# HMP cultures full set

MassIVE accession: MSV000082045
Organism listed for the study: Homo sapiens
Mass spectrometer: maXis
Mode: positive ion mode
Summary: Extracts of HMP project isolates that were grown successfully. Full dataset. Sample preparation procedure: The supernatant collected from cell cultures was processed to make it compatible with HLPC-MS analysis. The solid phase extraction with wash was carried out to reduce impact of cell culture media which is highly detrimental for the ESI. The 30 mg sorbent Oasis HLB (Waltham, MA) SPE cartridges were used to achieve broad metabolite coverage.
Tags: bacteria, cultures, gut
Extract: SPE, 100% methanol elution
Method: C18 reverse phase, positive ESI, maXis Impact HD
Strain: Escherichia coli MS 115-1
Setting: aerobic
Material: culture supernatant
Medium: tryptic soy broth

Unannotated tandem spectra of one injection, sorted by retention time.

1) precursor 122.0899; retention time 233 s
strong: 105.063. medium: 122.089, 106.067. weak: 79.044, 103.046.

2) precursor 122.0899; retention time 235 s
strong: 105.062. medium: 122.090, 106.065. weak: 110.029, 103.049, 105.022, 95.040, 79.045.

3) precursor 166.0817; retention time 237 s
strong: 120.074. medium: 84.952, 166.083, 149.054. weak: 83.079, 114.984, 97.975, 131.044, 97.092, 130.995, 139.117, 96.037, 149.111, 104.051.

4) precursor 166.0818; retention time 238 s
strong: 120.072, 84.950. medium: 95.041, 166.082. weak: 143.987, 149.125, 121.078, 162.007, 131.045, 121.899, 149.054, 91.046, 142.998, 93.063.

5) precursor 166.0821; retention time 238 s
strong: 120.075. medium: 84.954, 166.082, 125.978. weak: 102.962, 81.025, 123.075, 139.117, 103.059, 107.043, 126.047, 121.077, 128.076, 152.969.

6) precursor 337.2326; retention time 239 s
strong: 337.235. medium: 335.223, 205.998, 322.928, 237.062, 264.121. weak: 224.124, 166.058, 116.045, 154.071, 156.029, 193.037, 116.062, 318.116.

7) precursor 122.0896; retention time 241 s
strong: 105.062. medium: 106.066, 122.091. weak: 79.046.

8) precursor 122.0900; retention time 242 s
strong: 105.063, 122.091. medium: 106.067. weak: 103.053, 105.031, 93.011.

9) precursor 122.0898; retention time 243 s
strong: 105.062. medium: 122.090, 106.064.

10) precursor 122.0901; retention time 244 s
strong: 105.062. medium: 122.088, 106.066. weak: 103.046, 79.042.

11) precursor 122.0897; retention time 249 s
strong: 105.062. medium: 122.089, 103.044. weak: 79.045.

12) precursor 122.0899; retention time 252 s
strong: 105.063. medium: 122.089, 106.066.

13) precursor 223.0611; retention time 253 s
strong: 223.058, 209.012, 207.141, 207.028, 201.039. medium: 186.931, 180.086, 189.017, 125.061, 166.979, 207.168, 164.920, 91.053, 184.013.

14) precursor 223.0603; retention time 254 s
strong: 135.111, 158.092, 159.989, 189.157, 209.005, 156.034, 211.001, 99.070, 197.122, 201.096, 181.090, 184.108, 110.967, 148.089.

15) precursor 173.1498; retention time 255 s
strong: 173.151, 89.052. medium: 117.083, 103.065, 86.967, 148.907, 149.933. weak: 82.066, 101.048, 85.090, 153.988, 104.074, 90.895, 132.021.

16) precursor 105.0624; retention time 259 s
strong: 105.063. medium: 79.045, 103.044. weak: 77.027, 103.030.

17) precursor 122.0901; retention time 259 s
strong: 105.062. medium: 122.091, 103.046. weak: 106.066, 79.044, 109.019.

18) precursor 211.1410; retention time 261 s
strong: 211.138. medium: 183.140, 154.068. weak: 138.119, 130.992, 98.054, 136.017, 177.162, 136.124, 74.966, 86.085.

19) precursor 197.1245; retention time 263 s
strong: 197.126. medium: 154.067. weak: 182.994, 169.130, 182.969, 148.059, 152.983, 74.922, 127.079, 133.959, 136.061, 86.968, 154.961, 98.046.

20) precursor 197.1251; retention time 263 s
strong: 197.124. medium: 169.129. weak: 154.069, 98.054, 115.154, 130.059, 115.950, 170.136, 158.050, 194.037, 172.975, 133.011.

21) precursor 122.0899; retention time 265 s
strong: 105.063. medium: 122.091, 106.068. weak: 88.019, 103.046.

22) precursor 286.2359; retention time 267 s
strong: 132.096, 86.088. medium: 155.136. weak: 116.065, 162.971, 170.043, 274.109, 133.098, 137.177, 175.993, 240.229, 134.099, 207.057.

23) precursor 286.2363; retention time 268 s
strong: 132.094, 86.089. medium: 85.093, 95.079. weak: 240.232, 155.141, 279.903, 202.854, 249.944, 91.044, 153.011, 231.081, 110.063, 261.147.

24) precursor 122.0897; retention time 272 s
strong: 105.063. medium: 122.092, 106.064.

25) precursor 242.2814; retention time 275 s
strong: 242.281. weak: 120.079, 197.023, 85.093, 217.128, 218.077, 165.156, 143.987, 215.009, 219.057, 98.051, 196.088, 225.159, 211.009.

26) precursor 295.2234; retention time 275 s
strong: 295.222. medium: 255.228, 157.116, 267.063. weak: 153.122, 109.092, 212.148, 158.066, 81.059, 99.113, 237.217, 273.007, 271.062, 167.127.

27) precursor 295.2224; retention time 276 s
strong: 295.223, 237.220. medium: 111.074, 86.090, 107.075, 219.200, 171.133, 157.118, 135.114, 113.125, 177.155, 199.165, 170.157, 102.960.

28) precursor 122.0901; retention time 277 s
strong: 105.061. medium: 122.089, 106.066. weak: 79.046, 103.051.

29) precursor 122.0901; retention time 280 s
strong: 105.062, 122.090. medium: 106.065.

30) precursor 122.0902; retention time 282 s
strong: 105.062. medium: 122.089, 106.066. weak: 79.041.

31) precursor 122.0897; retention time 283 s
strong: 105.062, 122.090. medium: 106.067.

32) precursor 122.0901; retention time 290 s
strong: 105.062. medium: 122.092, 106.067. weak: 103.049.

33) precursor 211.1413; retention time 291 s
strong: 211.140. medium: 86.087. weak: 140.134, 206.041, 114.083, 167.005, 131.921, 109.044, 98.053, 185.163, 183.146, 194.111, 207.001.

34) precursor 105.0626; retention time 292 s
strong: 105.062. medium: 79.045.

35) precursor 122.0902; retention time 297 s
strong: 105.063. medium: 122.090, 79.046. weak: 103.045, 106.067.

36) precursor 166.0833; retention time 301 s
strong: 120.074, 84.952. medium: 143.986, 120.973, 166.087, 151.975, 112.080. weak: 102.962, 128.103, 93.060, 125.981, 138.986.

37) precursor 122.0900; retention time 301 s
strong: 105.063. medium: 122.088, 106.067. weak: 79.045, 93.050.

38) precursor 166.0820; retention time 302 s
strong: 120.075, 84.953. medium: 103.053, 121.079, 139.124, 144.001, 162.002, 162.998. weak: 149.093, 120.133.

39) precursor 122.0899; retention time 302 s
strong: 105.062. medium: 122.091, 106.065. weak: 79.046.

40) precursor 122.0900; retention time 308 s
strong: 105.063. medium: 122.089, 106.065. weak: 103.045, 79.049, 106.999, 113.957.

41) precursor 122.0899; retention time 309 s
strong: 105.062. medium: 122.089, 106.066. weak: 103.046.

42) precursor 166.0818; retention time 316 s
strong: 120.075, 166.084. medium: 84.951. weak: 143.996, 121.068, 139.101, 162.004, 102.962.

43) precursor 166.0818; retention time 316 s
strong: 120.074, 166.083. medium: 84.951. weak: 125.984, 103.048, 149.051, 162.009, 124.085, 121.078.

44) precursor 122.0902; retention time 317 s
strong: 105.063, 122.091. medium: 79.045. weak: 106.071.

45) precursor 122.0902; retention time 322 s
strong: 105.063. medium: 122.089, 106.066. weak: 79.045, 100.930.

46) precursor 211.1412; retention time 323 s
strong: 211.141. medium: 98.049, 183.144. weak: 114.086, 154.069, 138.122, 184.099, 197.125.

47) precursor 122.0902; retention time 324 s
strong: 105.062, 122.089. medium: 79.047. weak: 106.947, 103.044, 106.073.

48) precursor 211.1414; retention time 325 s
strong: 211.142. medium: 86.087, 123.015, 154.069. weak: 175.968, 195.175, 185.163, 181.118, 174.989, 149.104, 166.118, 113.064, 193.990, 150.930.

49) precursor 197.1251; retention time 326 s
strong: 197.126. medium: 154.071, 184.961. weak: 98.967, 169.126, 173.973, 98.050, 147.037, 102.940, 153.133, 170.012, 189.037, 126.049, 179.124.

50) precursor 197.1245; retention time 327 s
strong: 197.125. medium: 169.131, 115.952. weak: 150.108, 173.005, 154.957, 179.068, 98.047, 192.982, 194.041, 180.915.

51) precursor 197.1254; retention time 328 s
strong: 197.125. medium: 154.071. weak: 74.923, 115.942, 194.024, 98.052, 192.992, 169.122.

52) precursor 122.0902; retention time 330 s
strong: 105.063. medium: 122.090, 106.068. weak: 79.048, 110.011.

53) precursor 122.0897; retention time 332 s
strong: 105.063. medium: 122.091, 79.047. weak: 103.047, 105.036, 95.038, 112.042.

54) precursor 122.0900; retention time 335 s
strong: 105.063. medium: 122.092, 106.065. weak: 79.043, 103.048.

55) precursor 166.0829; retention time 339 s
strong: 120.074. medium: 84.951, 103.043, 166.081. weak: 121.076, 162.015, 74.920, 156.034, 149.094, 148.072.

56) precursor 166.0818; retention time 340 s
strong: 120.074. medium: 84.951, 166.085, 103.047. weak: 121.081, 143.985, 131.048, 136.006, 124.079, 95.054, 107.044, 149.063.

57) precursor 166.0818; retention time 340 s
strong: 120.074. medium: 84.951, 166.081, 121.081, 131.040. weak: 103.048, 122.031, 123.087, 149.100, 143.965, 162.006.

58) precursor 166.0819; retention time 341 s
strong: 120.074. medium: 166.081, 84.953. weak: 121.079, 94.063, 134.017, 103.050, 149.053, 107.040.

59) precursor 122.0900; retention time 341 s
strong: 105.062. medium: 122.089, 106.066. weak: 79.047, 103.046, 105.037, 81.029, 80.920, 104.048.

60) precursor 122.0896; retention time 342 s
strong: 105.062. medium: 122.089, 106.067.

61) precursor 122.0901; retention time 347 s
strong: 105.062. medium: 122.088, 106.066.

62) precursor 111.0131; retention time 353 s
strong: 87.997, 97.001, 106.005, 109.013. medium: 83.996, 78.988, 86.996, 97.994, 99.944, 77.991, 105.855. weak: 100.893.

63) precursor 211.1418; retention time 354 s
strong: 211.143. medium: 98.052, 154.070, 121.097, 199.920, 86.087. weak: 93.060, 97.986, 121.078, 206.032, 155.149, 153.064.

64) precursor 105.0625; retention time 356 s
strong: 105.063. medium: 79.044, 103.045.

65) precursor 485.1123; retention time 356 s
strong: 485.115. weak: 227.039, 225.057, 299.060, 194.034, 371.126, 301.100, 90.969, 300.068, 193.027, 247.216, 201.098, 244.086, 85.043.

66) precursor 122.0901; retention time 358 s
strong: 105.062. medium: 122.090, 79.046, 106.064.

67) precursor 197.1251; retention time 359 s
strong: 197.129. medium: 154.070, 124.107, 115.952, 98.048. weak: 169.132, 169.889, 175.957, 148.894, 174.888, 173.970.

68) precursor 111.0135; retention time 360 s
strong: 97.001. medium: 87.996, 98.000, 96.003, 106.003. weak: 86.996, 105.009, 96.962.

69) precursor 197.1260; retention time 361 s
strong: 197.125. medium: 74.922, 169.130, 154.069. weak: 124.105, 154.960, 155.065, 172.977, 95.074, 84.951, 178.962, 141.134, 142.960.

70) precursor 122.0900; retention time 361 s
strong: 105.062. medium: 122.091, 106.066. weak: 79.046, 103.049.

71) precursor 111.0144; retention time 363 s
strong: 97.002, 87.996, 106.007. medium: 98.000, 96.001, 109.012, 88.993, 98.954, 107.006, 105.007. weak: 78.927, 74.928.

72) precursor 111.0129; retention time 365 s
strong: 97.001, 106.008. medium: 98.002, 107.005, 109.013. weak: 96.001, 78.989, 88.992, 98.076.

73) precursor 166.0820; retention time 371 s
strong: 120.075. medium: 166.081, 139.116. weak: 154.047, 121.071, 163.055, 98.988, 149.052, 162.004, 84.950, 103.977, 120.044, 151.059.

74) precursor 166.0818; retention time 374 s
strong: 120.075. medium: 166.083, 121.079. weak: 125.980, 84.962, 149.088, 102.962, 84.949, 143.989, 149.055.

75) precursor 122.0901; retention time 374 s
strong: 105.063, 122.089. weak: 106.067, 103.047, 105.004, 104.051, 79.047.

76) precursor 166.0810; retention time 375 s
strong: 120.075. medium: 166.078, 103.047, 121.079. weak: 149.057, 131.041, 125.981, 119.076, 139.117, 148.078.

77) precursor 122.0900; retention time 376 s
strong: 105.062, 122.090. medium: 79.044. weak: 106.065, 94.056, 103.048.

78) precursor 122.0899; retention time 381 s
strong: 105.063, 122.089. medium: 106.068. weak: 103.047, 95.043, 108.015.

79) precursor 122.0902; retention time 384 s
strong: 105.062. medium: 122.088, 106.067.

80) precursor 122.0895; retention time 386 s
strong: 105.063, 122.090. medium: 106.067, 103.044. weak: 108.005, 80.050, 98.933.

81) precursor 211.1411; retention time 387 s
strong: 211.141, 86.088. medium: 136.000, 87.091, 127.070, 151.936. weak: 114.076, 183.139, 151.040.

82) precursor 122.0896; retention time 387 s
strong: 105.062. medium: 122.090, 103.046. weak: 79.043, 106.063.

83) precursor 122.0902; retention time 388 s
strong: 105.062. medium: 122.091, 106.065, 79.045.

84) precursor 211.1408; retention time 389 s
strong: 211.141, 86.089. medium: 138.122. weak: 114.086, 154.063, 98.052, 183.145, 127.079.

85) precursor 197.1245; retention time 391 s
strong: 197.126. medium: 141.130, 180.052. weak: 144.004, 150.953, 153.951, 98.054, 122.050, 154.068, 82.934, 136.085, 169.129, 136.114, 154.925.

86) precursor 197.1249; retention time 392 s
strong: 197.124. medium: 154.068, 81.025, 155.963. weak: 99.917, 139.983, 141.119, 139.072, 174.968, 98.050, 169.127, 190.961, 172.970.

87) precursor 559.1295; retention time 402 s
strong: 559.133. weak: 373.097, 360.192, 357.066, 358.061, 355.063, 431.071, 225.062, 229.013, 300.061, 374.095, 270.977, 223.059, 362.937.

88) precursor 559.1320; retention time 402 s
strong: 559.130. weak: 373.098, 223.062, 227.038, 357.068, 224.058, 225.035, 371.100, 372.103, 299.079, 557.369, 243.062, 516.108, 530.263.

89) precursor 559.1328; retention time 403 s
strong: 559.131. weak: 357.070, 301.055, 225.041, 373.098, 224.060, 374.089, 226.036, 299.057, 91.047, 333.191, 319.232, 266.993, 298.101.

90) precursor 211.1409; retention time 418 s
strong: 211.141. medium: 86.086. weak: 183.144, 153.063, 155.147, 138.120, 189.017.

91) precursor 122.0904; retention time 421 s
strong: 105.063, 122.090. medium: 103.047. weak: 79.046, 106.064, 97.999, 80.924, 108.007.
